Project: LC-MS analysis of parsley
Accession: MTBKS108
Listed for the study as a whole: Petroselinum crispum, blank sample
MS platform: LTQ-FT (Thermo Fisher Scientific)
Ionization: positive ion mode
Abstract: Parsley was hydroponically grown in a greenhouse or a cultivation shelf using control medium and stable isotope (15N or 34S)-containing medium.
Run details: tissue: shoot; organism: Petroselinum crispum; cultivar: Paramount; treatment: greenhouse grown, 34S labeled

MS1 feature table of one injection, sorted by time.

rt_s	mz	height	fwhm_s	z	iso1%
3400	494.1661	1.3e5	22	1	30
3400	923.2895	9.5e4	17	1	57
3400	1296.4886	4.8e4	9	-	-
3400	1337.3726	4.8e4	9	1	73
3400	741.2227	3.8e4	12	-	-
3400	676.2220	3.8e4	19	-	-
3400	670.1028	2.1e4	20	-	-
3403	662.2434	6.9e4	23	-	-
3403	307.1021	6.8e4	20	-	-
3403	599.1785	5.8e4	17	-	-
3403	677.2848	3.0e4	17	-	-
3406	1106.3533	1.2e5	12	1	67
3406	291.0865	4.3e4	23	-	-
3408	519.1131	5.6e4	47	-	-
3408	615.1262	3.9e4	8	-	-
3411	310.1004	4.7e4	24	-	-
3411	420.2240	3.4e4	20	-	-
3414	1048.3103	1.7e5	20	-	-
3414	479.1540	6.8e4	15	-	-
3414	703.1898	6.1e4	15	-	-
3414	324.2073	2.9e4	471	-	-
3420	597.1009	1.1e5	38	-	-
3420	359.0762	7.0e4	29	-	-
3420	579.1776	6.0e4	35	-	-
3420	626.1460	4.4e4	33	-	-
3420	1138.3276	3.7e4	35	-	-
3420	395.0352	2.7e4	26	-	-
3423	1347.3236	1.3e5	27	-	-
3423	643.1508	1.2e5	27	-	-
3423	971.2484	5.6e4	27	-	-
3423	395.1711	2.5e4	20	-	-
3426	604.2030	1.3e5	29	1	38
3426	607.1289	1.2e5	29	-	-
3426	830.2178	4.4e4	23	-	-
3426	590.1837	3.8e4	20	-	-
3429	625.1399	1.3e5	26	-	-
3429	771.1750	1.0e5	26	1	38
3429	857.1952	2.8e4	29	-	-
3429	576.0436	2.3e4	29	-	-
3429	395.0229	1.9e4	21	-	-
